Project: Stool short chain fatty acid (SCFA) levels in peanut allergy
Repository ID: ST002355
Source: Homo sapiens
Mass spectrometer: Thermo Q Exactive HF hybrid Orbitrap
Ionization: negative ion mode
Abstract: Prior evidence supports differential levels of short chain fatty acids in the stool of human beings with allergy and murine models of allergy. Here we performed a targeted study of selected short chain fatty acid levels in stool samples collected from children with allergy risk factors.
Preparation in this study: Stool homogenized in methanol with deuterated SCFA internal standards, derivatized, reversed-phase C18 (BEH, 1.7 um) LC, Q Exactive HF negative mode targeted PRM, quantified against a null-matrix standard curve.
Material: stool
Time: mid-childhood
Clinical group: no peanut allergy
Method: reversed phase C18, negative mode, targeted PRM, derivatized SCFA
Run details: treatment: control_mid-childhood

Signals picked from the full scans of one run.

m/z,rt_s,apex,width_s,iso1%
221.842,362,8.0e3,28,-
153.016,362,7.7e3,49,-
197.940,362,6.4e3,7,-
353.857,362,6.3e3,5,-
330.095,362,2.5e4,5,-
198.885,362,6.1e3,9,-
203.844,362,2.3e4,44,-
174.997,362,8.7e3,11,-
201.802,362,7.7e3,34,-
169.050,362,6.4e3,9,-
236.068,363,9.3e3,4,-
235.862,363,2.5e4,7,-
198.922,363,1.6e4,15,-
150.998,364,6.7e3,23,-
307.105,364,2.4e4,3,-
225.916,364,1.6e4,47,-
236.912,364,6.8e3,10,-
253.861,364,1.6e4,21,-
184.897,364,6.9e3,18,-
240.994,364,6.9e3,4,-
261.135,365,1.1e4,25,-
363.870,365,6.0e3,3,-
269.845,365,6.3e3,34,-
362.184,365,1.8e4,3,-
314.082,365,6.7e3,2,-
305.074,365,1.2e4,3,-
334.066,365,7.8e3,3,-
277.095,366,9.7e3,4,-
341.005,366,6.2e3,9,-
164.835,366,5.9e3,13,-
272.899,366,9.9e3,64,-
375.112,366,6.6e3,3,-
235.020,366,6.4e3,9,-
353.857,366,6.3e3,6,-
380.158,366,6.1e3,2,-
166.926,367,8.5e3,21,-
153.996,367,6.9e3,3,-
191.930,367,6.0e3,1,-
216.872,367,6.5e3,7,-
242.875,367,6.2e3,6,-
323.100,367,1.0e4,4,-
202.929,367,6.3e3,41,-
235.990,368,2.6e4,8,-
155.017,368,1.2e4,3,-
291.074,368,9.2e3,4,-
207.984,368,8.9e3,8,-
389.124,368,8.3e3,2,-
345.865,368,6.6e3,9,-
252.099,368,7.9e3,3,-
164.035,368,6.2e3,26,-
231.871,368,6.2e3,4,-
187.941,368,8.9e3,34,-
296.089,369,1.3e4,3,-
209.921,369,9.8e3,36,-
169.050,370,6.2e3,5,-
236.878,370,6.7e3,9,-
321.114,370,2.0e4,3,-
419.013,370,8.1e3,2,-
344.110,370,1.2e4,3,-
352.163,370,7.1e3,2,-
201.018,370,6.0e3,14,-
174.998,371,8.8e3,6,-
235.862,371,2.4e4,6,-
241.102,371,9.7e3,3,-
320.064,371,5.8e3,2,-
259.816,372,2.0e4,44,-
353.959,372,1.2e4,3,-
355.957,372,1.0e4,3,-
217.013,372,7.4e3,41,-
161.002,372,6.0e3,28,-
311.082,373,1.1e4,4,-
191.019,373,7.4e3,13,-
318.875,373,6.7e3,12,-
347.059,373,5.8e3,3,-
305.074,373,6.4e3,2,-
207.984,373,8.8e3,8,-
152.996,373,6.3e3,13,-
327.860,373,6.2e3,39,-
166.014,374,3.1e4,1,-
348.132,374,1.6e4,3,-
235.990,374,2.5e4,8,-
211.831,374,1.2e4,32,-
195.060,374,1.0e4,1,-
323.014,374,8.3e3,7,-
307.003,374,6.6e3,10,-
355.021,374,5.9e3,1,-
179.034,374,7.0e3,41,-
320.904,375,6.4e3,17,-
366.179,375,1.0e4,2,-
363.029,375,5.9e3,11,-
212.998,375,5.9e3,9,-
231.029,375,5.8e3,12,-
291.110,376,1.3e4,4,-
336.168,376,1.0e4,3,-
166.943,376,6.3e3,15,-
309.085,376,7.9e3,2,-
234.984,376,6.8e3,6,-
283.954,376,7.2e3,29,-
190.001,376,6.2e3,2,-
219.045,376,6.2e3,12,-
237.898,377,6.2e3,5,-
333.938,377,5.8e3,6,-
302.079,377,6.2e3,3,-
179.892,377,6.0e3,13,-
410.813,378,7.3e3,10,-
168.980,378,6.5e3,26,-
323.100,378,2.7e4,3,-
320.118,378,9.3e3,3,-
287.079,378,1.4e4,3,-
296.089,378,7.4e3,3,-
294.129,378,6.2e3,3,-
344.110,379,1.9e4,3,-
347.137,379,7.4e3,3,-
358.820,379,5.9e3,17,-
353.857,379,5.8e3,10,-
362.184,379,2.0e4,2,-
252.099,379,1.1e4,4,-
263.150,380,1.3e4,36,-
343.105,380,1.2e4,3,-
374.148,380,8.4e3,4,-
377.844,380,6.4e3,15,-
282.074,380,2.7e4,3,-
235.862,380,2.5e4,10,-
218.982,380,7.0e3,2,-
320.904,380,6.2e3,17,-
279.110,380,1.8e4,3,-
250.047,380,1.3e4,3,-
174.998,380,1.1e4,12,-
317.831,380,7.1e3,12,-
155.032,380,6.9e3,6,-
295.882,381,6.6e3,30,-
421.047,382,3.1e4,3,23
266.079,382,2.7e4,3,-
359.872,382,6.3e3,2,-
186.934,382,6.1e3,8,-
166.926,382,8.0e3,11,-
220.036,383,6.6e3,3,-
201.018,383,5.9e3,3,-
235.991,383,2.4e4,7,-
207.984,383,8.4e3,7,-
175.968,383,6.3e3,16,-
332.056,384,7.0e3,2,-
221.024,384,6.6e3,23,-
195.002,385,6.8e3,24,-
331.082,385,1.4e4,3,-
216.937,385,9.0e3,63,-
191.145,385,6.3e3,2,-
292.058,386,3.2e4,3,-
235.861,386,2.3e4,6,-
174.997,386,1.0e4,10,-
362.148,386,8.2e3,3,-
325.185,387,6.1e3,6,-
295.087,387,6.2e3,3,-
325.116,388,8.0e3,2,-
300.040,388,7.0e3,2,-
152.978,388,6.2e3,16,-
191.931,388,5.9e3,4,-
360.954,388,1.5e4,3,-
332.051,388,8.4e3,3,-
362.952,388,1.1e4,3,-
220.073,388,7.3e3,3,-
327.059,389,1.4e4,3,-
235.863,389,2.1e4,3,-
321.943,389,6.6e3,12,-
191.019,390,7.3e3,12,-
317.831,390,6.1e3,12,-
257.919,390,5.9e3,13,-
345.038,390,6.7e3,16,-
235.991,390,2.3e4,8,-
207.984,390,8.6e3,8,-
181.011,390,6.7e3,49,-
380.056,391,1.2e4,4,-
271.002,391,5.9e3,8,-
252.099,391,1.7e4,4,-
298.105,392,2.1e4,3,-
364.200,392,1.0e4,3,-
206.057,392,8.6e3,3,-
344.110,392,1.1e4,3,-
334.082,392,6.4e3,1,-
266.079,392,1.8e4,4,-
291.110,392,6.3e3,3,-
287.089,393,5.9e3,18,-
179.034,393,6.0e3,12,-
174.914,393,9.0e3,6,-
235.862,394,2.3e4,6,-
250.084,394,6.1e3,3,-
342.131,394,6.3e3,2,-
409.137,394,7.6e3,2,-
267.909,395,1.2e4,65,-
231.029,395,6.7e3,22,-
218.854,395,6.3e3,15,-
326.989,395,6.1e3,2,-
372.903,395,5.9e3,14,-
274.060,396,9.1e3,3,-
301.079,396,7.8e3,3,-
155.032,396,6.2e3,7,-
337.116,396,9.1e3,3,-
334.975,396,8.1e3,2,-
306.071,396,7.4e3,3,-
182.977,396,6.6e3,32,-
362.148,396,6.4e3,2,-
155.012,396,6.3e3,31,-
267.887,396,6.0e3,4,-
196.941,396,5.8e3,16,-
276.063,396,9.8e3,3,-
265.011,396,8.6e3,22,-
235.991,397,2.3e4,6,-
207.984,397,8.4e3,11,-
362.100,397,2.2e4,3,26
316.094,397,1.7e4,3,-
280.094,397,7.6e3,4,-
299.115,397,2.0e4,2,-
307.969,398,6.0e3,1,-
291.903,399,2.8e4,3,-
301.932,399,1.5e4,3,-
155.032,399,5.9e3,7,-
402.117,399,1.5e4,3,-
377.951,399,1.1e4,3,-
293.900,399,7.2e3,3,-
311.961,399,6.2e3,3,-
359.946,399,1.1e4,3,-
201.018,399,8.4e3,7,-
247.964,399,8.3e3,3,-
310.963,399,7.6e3,3,-
327.880,399,6.5e3,3,-
235.861,399,2.2e4,4,-
266.115,399,1.7e4,3,-
174.998,399,1.3e4,3,-
180.812,399,6.4e3,10,-
329.007,399,6.1e3,10,-
287.016,399,6.0e3,8,-
280.058,400,8.5e3,4,-
228.903,401,7.9e3,64,-
174.829,401,6.0e3,4,-
308.998,401,1.1e4,13,-
248.999,401,8.1e3,30,-
323.014,401,7.2e3,2,-
326.989,401,6.8e3,6,-
242.014,401,6.8e3,52,-
211.003,401,6.3e3,4,-
171.007,401,2.6e4,131,-
235.991,401,2.3e4,5,-
341.004,401,1.2e4,2,-
187.038,401,1.2e4,54,-
169.048,401,6.3e3,4,-
305.024,401,6.2e3,2,-
355.021,401,6.0e3,6,-
251.864,402,6.3e3,8,-
181.009,402,1.4e4,30,-
238.047,403,2.6e4,3,-
154.991,403,6.6e3,8,-
233.004,404,1.2e4,44,-
191.019,404,7.1e3,15,-
333.019,404,6.8e3,7,-
333.939,404,6.7e3,8,-
345.865,404,6.5e3,5,-
237.908,404,5.9e3,4,-
428.114,404,5.8e3,2,-
235.862,404,2.2e4,5,-
364.200,404,1.5e4,3,-
154.014,405,2.4e4,4,-
292.131,405,2.4e4,3,-
442.130,405,7.1e3,2,-
442.895,405,7.7e3,45,-
337.889,405,5.9e3,7,-
319.105,406,2.1e4,3,-
249.032,406,8.6e3,4,-
153.016,406,7.0e3,11,-
182.977,406,6.5e3,7,-
321.912,406,6.3e3,13,-
190.993,406,6.3e3,7,-
263.035,406,5.9e3,13,-
487.171,406,3.1e4,2,-
188.101,406,1.1e4,21,-
318.106,406,7.6e3,5,-
204.993,406,6.0e3,3,-
335.100,406,5.9e3,1,-
345.125,406,5.8e3,4,-
212.998,407,6.1e3,19,-
365.111,407,1.8e4,3,-
360.140,407,8.8e3,3,-
234.984,407,6.8e3,6,-
417.001,407,6.3e3,2,-
323.014,407,6.3e3,5,-
294.982,407,6.1e3,6,-
236.087,408,1.7e4,3,-
282.093,408,1.2e4,3,-
164.035,408,5.8e3,10,-
288.040,409,1.2e4,5,-
357.121,409,8.7e3,2,-
325.185,409,8.1e3,19,-
333.018,409,6.6e3,5,-
165.030,409,9.5e3,4,-
348.954,409,8.9e3,3,-
315.059,409,8.2e3,3,-
279.074,409,8.0e3,2,-
229.937,409,6.9e3,13,-
218.982,409,6.0e3,3,-
167.071,409,5.9e3,2,-
257.026,409,1.4e4,41,-
279.110,409,9.8e3,3,-
263.015,409,8.5e3,8,-
237.898,409,5.9e3,2,-
280.094,410,8.4e3,2,-
334.142,410,9.4e3,3,-
233.068,410,8.7e3,2,-
321.018,410,6.5e3,3,-
236.759,410,1.2e4,3,-
315.834,410,8.5e3,30,-
243.010,410,8.4e3,38,-
236.002,410,7.5e3,5,-
370.153,410,6.2e3,2,-
436.878,410,5.8e3,7,-
253.031,410,8.5e3,24,-
290.991,410,7.9e3,2,-
320.904,410,6.6e3,13,-
166.926,411,1.1e4,21,-
193.050,411,9.5e3,32,-
281.006,411,7.5e3,38,-
235.990,411,2.3e4,13,-
178.993,411,2.0e4,92,-
254.917,411,1.3e4,3,-
362.942,411,9.3e3,6,-
305.024,411,8.5e3,5,-
317.831,411,7.2e3,10,-
152.996,412,1.2e4,5,-
195.025,412,1.1e4,7,-
180.812,412,8.4e3,4,-
334.998,412,1.8e4,2,-
240.929,412,1.7e4,11,-
238.995,412,1.5e4,3,-
150.946,412,9.9e3,66,-
212.281,412,2.2e4,4,-
302.991,412,1.5e4,2,-
314.999,412,1.4e4,5,-
234.761,413,3.3e4,11,-
224.999,413,2.4e4,17,-
154.014,413,1.6e4,5,-
272.981,413,1.5e4,8,-
443.866,413,1.4e4,6,-
484.124,413,3.0e4,4,-
461.177,413,2.2e4,3,-
285.001,413,2.2e4,60,-
349.995,413,2.1e4,3,-
391.110,413,1.8e4,4,-
367.004,413,1.8e4,4,-
216.013,413,1.4e4,7,-
252.075,413,3.0e4,4,-
250.995,413,2.8e4,12,-
306.998,413,1.8e4,4,-
155.873,413,1.8e4,9,-
228.908,413,1.5e4,7,-
169.091,413,1.5e4,4,-
494.002,413,1.3e4,3,-
388.012,413,2.2e4,3,-
277.097,413,2.1e4,5,-
229.874,413,1.7e4,20,-
359.104,413,1.6e4,3,-
294.954,413,1.6e4,12,-
362.876,413,1.5e4,27,-
232.915,414,3.0e4,71,-
305.001,414,3.0e4,6,-
254.990,414,2.9e4,3,-
322.022,414,2.3e4,5,-
299.016,414,2.2e4,14,-
293.031,414,2.2e4,3,-
415.986,414,1.9e4,4,-
220.913,414,1.9e4,108,-
286.913,414,1.8e4,4,-
236.759,414,1.5e4,6,-
174.998,414,1.1e4,11,-
356.074,414,3.0e4,3,-
359.030,414,2.9e4,3,-
301.121,414,2.1e4,5,-
257.026,414,1.9e4,68,-
321.032,414,1.8e4,5,-
186.929,414,1.6e4,7,-
251.007,414,1.3e4,5,-
258.104,414,2.6e4,4,-
153.052,414,2.6e4,4,-
274.996,414,2.1e4,68,-
211.000,414,2.0e4,2,-
235.003,414,1.6e4,4,-
196.947,414,1.4e4,13,-
156.894,415,1.9e4,53,-
180.923,415,1.7e4,11,-
190.947,415,1.5e4,2,-
237.925,415,1.5e4,7,-
164.895,415,1.4e4,42,-
154.995,415,1.2e4,28,-
422.185,415,3.0e4,3,-
265.911,415,2.7e4,68,-
189.921,415,1.9e4,13,-
299.919,415,1.8e4,68,-
219.950,415,1.7e4,15,-
178.815,416,3.3e4,12,-
211.092,416,1.9e4,4,-
420.984,416,1.8e4,3,-
173.023,416,1.8e4,127,-
303.028,416,1.2e4,2,-
